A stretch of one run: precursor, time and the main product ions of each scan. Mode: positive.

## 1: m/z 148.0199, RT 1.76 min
Peak m/z|height
105.033|100.00
113.017|29.81
119.032|18.63
128.949|18.63
130.086|12.42

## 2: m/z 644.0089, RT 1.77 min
Peak m/z|height
149.055|6.78
300.909|8.81
302.054|7.12
332.152|7.46
333.047|6.10
334.999|10.17
336.988|8.14
337.110|5.76
345.055|9.16
357.226|10.17
400.120|6.78
416.900|6.10
420.963|8.47
424.974|9.49
426.886|9.16
472.915|6.10
479.983|7.79
502.956|11.19
509.821|8.81
527.013|7.12
527.375|6.10
562.780|7.12
605.949|6.44
622.033|12.88
641.523|8.47
644.014|100.00

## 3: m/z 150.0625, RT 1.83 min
Peak m/z|height
84.958|11.73
105.033|91.76
106.037|13.11
122.020|19.31
135.042|22.07
137.167|12.41
140.984|18.62
150.062|100.00

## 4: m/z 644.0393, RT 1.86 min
Peak m/z|height
149.061|100.00
168.999|76.33
182.986|52.63
225.086|63.14
254.923|84.20
327.999|57.87
331.152|47.37
375.418|52.63
407.482|76.33
436.874|44.73
441.200|81.60
470.182|55.27
481.149|47.37
485.180|52.63
502.920|42.10
503.049|68.40
540.060|44.73
541.926|76.33
557.948|55.27
582.009|47.37
593.519|60.53
633.726|68.40
641.988|60.53

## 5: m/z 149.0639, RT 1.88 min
Peak m/z|height
78.998|8.17
105.034|100.00
113.042|12.75
113.940|13.78
126.996|13.27
127.014|14.80
130.009|14.80
130.085|12.25
145.038|13.27

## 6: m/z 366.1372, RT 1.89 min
Peak m/z|height
82.945|16.44
107.071|19.19
163.073|17.82
178.026|16.44
191.011|17.82
236.072|14.39
264.988|13.70
266.109|17.82
288.903|12.34
290.074|13.01
329.178|13.70
337.204|14.39
355.210|13.70
366.136|100.00

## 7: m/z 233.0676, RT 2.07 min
Peak m/z|height
84.078|71.85
105.030|75.02
146.103|100.00
215.019|68.75
215.089|65.62
218.109|62.49

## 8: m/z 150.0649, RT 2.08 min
Peak m/z|height
77.038|24.37
79.009|25.21
105.035|98.35
105.069|20.17
118.009|35.29
122.016|21.85
123.081|21.85
150.065|100.00

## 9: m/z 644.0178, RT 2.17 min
Peak m/z|height
120.986|45.66
149.059|50.00
258.068|60.87
265.944|58.72
269.042|82.60
322.983|43.49
330.153|50.00
333.143|65.25
334.110|100.00
337.018|56.53
339.012|41.30
345.202|67.40
351.966|43.49
362.003|47.85
417.078|45.66
424.859|50.00
435.971|45.66
470.412|67.40
491.170|73.93
520.466|41.30
521.989|50.00
525.865|47.85
541.024|56.53
561.768|43.49
567.478|65.25
569.958|43.49
580.613|54.34
631.420|52.19

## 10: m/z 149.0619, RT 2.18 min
Peak m/z|height
98.998|2.77
105.033|29.79
122.014|2.19
127.052|3.12
132.002|1.96
132.102|3.35
139.983|3.23
145.010|2.19
149.059|100.00

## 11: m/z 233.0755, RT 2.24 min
Peak m/z|height
119.000|5.04
119.085|6.16
139.077|7.28
149.008|4.76
157.089|6.45
170.121|7.56
173.005|5.88
186.968|8.97
191.136|9.52
197.042|7.00
215.020|13.44
222.926|7.00
233.079|100.00

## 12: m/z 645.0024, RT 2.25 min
Peak m/z|height
149.056|100.00
156.105|70.71
214.925|53.65
226.949|58.52
285.924|43.90
315.076|85.36
329.156|85.36
332.139|39.00
337.103|82.91
356.073|60.97
358.984|39.00
365.102|48.77
369.052|82.91
396.866|58.52
439.001|51.20
465.752|53.65
484.105|60.97
500.170|65.81
510.291|39.00
531.031|51.20
539.478|41.45
553.881|43.90
569.138|48.77
569.845|65.81
578.913|43.90

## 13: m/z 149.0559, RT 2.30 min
Peak m/z|height
84.959|1.43
105.033|20.39
106.024|1.59
106.040|2.46
107.956|2.06
121.033|3.01
130.081|2.06
131.076|2.93
147.038|2.62
149.059|100.00

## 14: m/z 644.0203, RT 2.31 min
Peak m/z|height
172.959|6.79
216.927|5.83
252.082|8.74
255.105|6.79
329.950|6.47
331.996|8.42
341.148|6.79
366.122|8.42
374.853|6.79
378.916|8.42
389.920|6.47
399.964|8.74
407.988|7.12
440.894|9.71
441.982|6.79
476.127|6.47
477.584|7.77
482.896|7.12
488.995|7.77
539.010|6.15
539.552|14.89
540.000|6.47
549.123|9.39
589.899|8.74
615.031|8.42
641.007|11.98
641.972|7.12
644.012|100.00

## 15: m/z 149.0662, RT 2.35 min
Peak m/z|height
105.034|100.00
106.025|14.91
121.061|23.69
122.026|19.31
127.006|30.70

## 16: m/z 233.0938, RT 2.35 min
Peak m/z|height
81.072|73.17
94.951|100.00
105.033|75.59
150.976|48.77
187.934|39.01
206.981|43.90
209.061|41.45
210.038|46.34
215.013|65.81
216.989|70.70
218.956|51.19

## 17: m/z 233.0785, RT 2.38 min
Peak m/z|height
170.912|5.20
215.026|4.21
215.153|4.21
216.973|4.46
218.074|6.43
233.078|100.00

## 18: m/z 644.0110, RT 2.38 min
Peak m/z|height
149.060|19.23
150.059|9.06
173.092|8.51
244.985|7.69
247.108|5.22
255.996|7.97
267.937|5.22
287.105|6.04
292.005|5.49
297.037|6.04
315.120|5.49
325.049|5.22
329.149|8.24
334.936|5.77
359.060|6.59
411.099|12.08
427.933|6.32
430.890|6.59
435.859|5.49
445.408|7.14
475.117|9.61
505.959|9.61
553.965|5.49
561.835|6.32
602.030|6.59
622.302|7.42
641.494|8.24
644.012|100.00

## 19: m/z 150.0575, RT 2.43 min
Peak m/z|height
105.032|100.00
124.029|16.58
132.006|8.78
136.990|13.17

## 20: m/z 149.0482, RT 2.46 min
Peak m/z|height
92.985|12.23
105.032|100.00
130.005|20.21

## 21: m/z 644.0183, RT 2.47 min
Peak m/z|height
132.989|8.12
179.004|7.19
226.844|8.75
247.096|11.88
280.126|8.75
295.940|10.31
323.959|6.56
326.072|10.63
332.228|6.25
364.909|6.87
374.972|6.25
396.960|7.19
406.976|7.50
430.138|6.56
444.150|7.50
468.187|6.25
496.809|6.87
500.025|9.06
507.003|7.19
512.750|8.12
527.405|6.87
546.049|8.44
601.991|6.56
602.053|10.94
611.784|9.38
641.508|9.69
642.028|13.44
644.010|100.00

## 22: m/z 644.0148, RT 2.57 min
Peak m/z|height
156.948|6.20
175.132|4.85
181.823|9.44
201.120|5.12
207.091|9.44
218.011|6.20
284.961|6.74
333.084|7.01
337.048|5.39
337.101|8.89
357.821|6.74
370.766|5.66
387.421|5.66
398.282|5.39
468.434|5.66
480.928|5.66
494.018|8.36
497.016|4.85
519.908|6.47
540.992|7.55
580.775|5.39
582.012|6.74
609.522|7.01
622.031|7.28
637.983|6.47
641.010|14.01
641.400|7.28
644.005|100.00

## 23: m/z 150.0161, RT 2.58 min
Peak m/z|height
105.032|100.00
106.039|16.45
109.063|19.18
121.023|15.07
122.022|38.37
135.044|24.67
136.994|14.39
141.009|13.02
150.015|87.02

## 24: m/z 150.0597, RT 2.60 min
Peak m/z|height
77.037|14.46
89.063|11.45
105.033|100.00
106.039|21.08
122.017|14.46
128.017|21.08
139.050|14.46
140.015|14.46
146.036|15.66
150.063|55.41

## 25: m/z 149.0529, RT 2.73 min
Peak m/z|height
105.032|100.00
106.033|45.66
119.059|27.17
124.036|29.36
132.003|25.00

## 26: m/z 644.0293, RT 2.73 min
Peak m/z|height
161.133|47.07
163.005|54.92
198.938|37.26
212.909|47.07
267.903|60.82
329.805|78.48
330.177|41.20
337.107|100.00
352.965|54.92
371.988|52.96
374.064|39.24
405.102|51.01
406.887|56.90
421.949|43.15
433.073|47.07
458.096|84.35
471.045|49.02
476.124|47.07
491.096|54.92
505.023|39.24
537.887|41.20
547.072|45.11
575.339|76.47
598.017|52.96
615.257|39.24
622.029|62.77
622.140|43.15
641.003|78.48

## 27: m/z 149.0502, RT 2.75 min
Peak m/z|height
88.076|10.96
95.044|15.25
105.016|16.20
105.034|100.00
122.021|26.20
133.027|9.05
140.029|9.53

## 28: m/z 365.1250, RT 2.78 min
Peak m/z|height
100.046|59.48
121.068|59.48
123.007|81.11
136.914|54.07
137.100|75.70
149.023|56.78
155.067|56.78
163.068|86.52
175.132|75.70
183.074|83.78
213.043|62.18
214.004|75.70
219.032|56.78
226.936|45.96
234.917|62.18
237.056|43.26
238.898|67.59
293.122|64.89
316.886|48.67
319.151|73.00
331.217|70.30
333.972|100.00
341.026|64.89
357.241|43.26

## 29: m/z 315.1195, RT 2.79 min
Peak m/z|height
105.031|13.40
149.059|100.00
150.063|13.09

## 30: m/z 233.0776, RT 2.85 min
Peak m/z|height
105.031|14.32
123.082|5.83
146.000|6.37
149.053|6.10
191.160|5.83
196.087|7.69
210.936|5.04
214.015|7.43
216.201|7.16
217.109|7.69
220.058|6.90
222.118|6.90
233.081|100.00

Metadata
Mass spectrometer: impact
Study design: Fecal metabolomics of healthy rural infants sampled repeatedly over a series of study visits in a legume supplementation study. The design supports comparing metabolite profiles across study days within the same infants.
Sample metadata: method: C18 reverse phase, ESI positive, Maxis Impact HD; run type: blank
Title: Malawi Legume Study
